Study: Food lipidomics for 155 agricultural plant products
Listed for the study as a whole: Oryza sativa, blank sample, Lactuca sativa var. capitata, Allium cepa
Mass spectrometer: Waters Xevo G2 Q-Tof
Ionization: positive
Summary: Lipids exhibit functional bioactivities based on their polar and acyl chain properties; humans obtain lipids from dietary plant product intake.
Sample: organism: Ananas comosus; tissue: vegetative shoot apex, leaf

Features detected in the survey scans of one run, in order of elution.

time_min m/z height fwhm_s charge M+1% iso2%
5.63 391.2828 1.5e3 5 1 23 -
5.63 788.6159 1.0e3 10 - - -
5.63 829.6936 9.1e2 3 - - -
5.63 1007.7441 7.8e2 2 - - -
5.63 111.0942 7.5e2 7 - - -
5.63 906.9672 5.6e2 2 - - -
5.63 678.6253 5.6e2 2 - - -
5.63 906.6436 5.1e2 3 3 105 -
5.63 577.5177 4.3e2 4 - - -
5.63 565.5169 4.2e2 4 - - -
5.63 873.6443 2.2e3 6 - - -
5.63 632.5931 1.4e3 3 - - -
5.63 757.4809 8.6e2 4 - - -
5.63 535.5464 8.5e2 6 - - -
5.63 717.5188 8.2e2 4 - - -
5.63 663.1508 7.4e2 2 3 114 -
5.63 667.6080 7.0e2 6 - - -
5.63 892.3086 6.4e2 4 - - -
5.63 688.5002 4.3e2 6 - - -
5.63 896.6754 4.2e2 3 - - -
5.64 1131.8192 9.8e2 4 2 92 -
5.64 666.6200 8.6e2 1 - - -
5.64 707.6511 7.7e2 4 - - -
5.64 493.4930 7.1e2 3 - - -
5.64 663.8274 6.0e2 6 - - -
5.64 746.5511 2.0e3 3 - - -
5.64 670.5815 8.4e2 3 - - -
5.64 515.4425 8.0e2 4 - - -
5.64 908.3186 4.5e2 3 - - -
5.65 510.5230 1.9e3 2 1 26 -
5.65 860.6401 1.2e3 4 1 56 -
5.65 632.5835 1.0e3 3 - - -
5.65 783.5668 8.2e2 3 - - -
5.65 648.8174 6.9e2 3 - - -
5.65 842.6505 6.6e2 4 - - -
5.65 546.5343 5.5e2 5 - - -
5.65 877.6226 5.0e2 12 - - -
5.65 668.6172 4.7e2 4 - - -
5.65 907.6315 4.7e2 2 - - -
5.65 125.1102 4.6e2 6 - - -
5.65 1166.8456 3.6e2 2 - - -
5.65 516.4545 3.6e2 3 - - -
5.65 684.6499 1.8e3 3 - - -
5.65 664.5919 1.7e3 2 - - -
5.65 550.4880 1.6e3 5 - - -
5.65 685.6528 1.4e3 1 - - -
5.65 759.5580 1.3e3 2 - - -
5.65 761.6651 9.1e2 5 - - -
5.65 761.8886 7.6e2 5 - - -
5.65 629.5587 7.3e2 5 - - -
5.65 1088.8085 5.9e2 3 - - -
5.65 392.2917 5.3e2 5 - - -
5.65 747.2204 5.0e2 4 - - -
5.65 1111.3054 4.2e2 6 - - -
5.65 920.7765 2.1e3 4 1 78 20
5.65 509.4938 1.6e3 4 - - -
5.65 628.5473 1.3e3 5 - - -
5.65 691.5054 1.3e3 9 - - -
5.65 742.6930 1.2e3 3 - - -
5.65 1109.8032 1.2e3 7 2 130 -
5.65 859.6391 8.3e2 6 - - -
5.65 609.5420 4.4e2 3 - - -
5.65 1002.7576 3.9e2 3 - - -
5.66 590.5565 1.9e3 5 1 53 -
5.66 170.1318 9.0e2 36 - - -
5.66 1075.9818 5.9e2 4 1 65 -
5.66 535.4344 3.9e2 4 - - -
5.66 897.6729 3.8e2 6 - - -
5.66 790.6635 3.8e2 6 - - -
5.66 648.4857 3.6e2 3 - - -
5.68 509.5180 1.1e3 6 - - -
5.68 817.6787 1.0e3 6 - - -
5.68 526.5525 1.0e3 5 - - -
5.68 493.5029 6.6e2 4 - - -
5.69 862.6751 1.8e3 5 - - -
5.69 822.6821 1.2e3 6 1 84 -
5.71 682.6302 1.9e3 5 - - -
5.71 1089.2978 1.2e3 5 - - -
5.71 1110.8005 9.6e2 7 - - -
5.71 698.6704 8.4e2 5 1 32 -
5.71 882.6956 6.2e2 6 - - -
5.71 843.6810 6.1e2 4 - - -
5.71 533.5125 4.4e2 4 - - -
5.71 978.7492 2.1e3 9 1 72 -
5.71 551.5372 1.7e3 7 - - -
5.71 761.5795 1.6e3 8 1 36 -
5.71 615.5151 1.1e3 5 - - -
5.71 683.6250 8.2e2 5 - - -
5.71 857.6739 7.0e2 8 - - -
5.71 818.6613 5.1e2 7 - - -
5.72 718.5370 1.2e3 16 1 43 -
5.72 554.4362 9.0e2 8 - - -
5.72 592.5396 7.2e2 4 - - -
5.72 844.6505 5.7e2 5 - - -
5.72 1099.7841 4.7e2 3 - - -
5.72 169.1409 4.0e2 4 - - -
5.72 1089.7979 3.5e2 6 - - -
5.73 147.9338 1.3e3 23 - - -
5.73 149.0252 9.8e2 27 - - -
5.73 843.9389 4.7e2 8 - - -
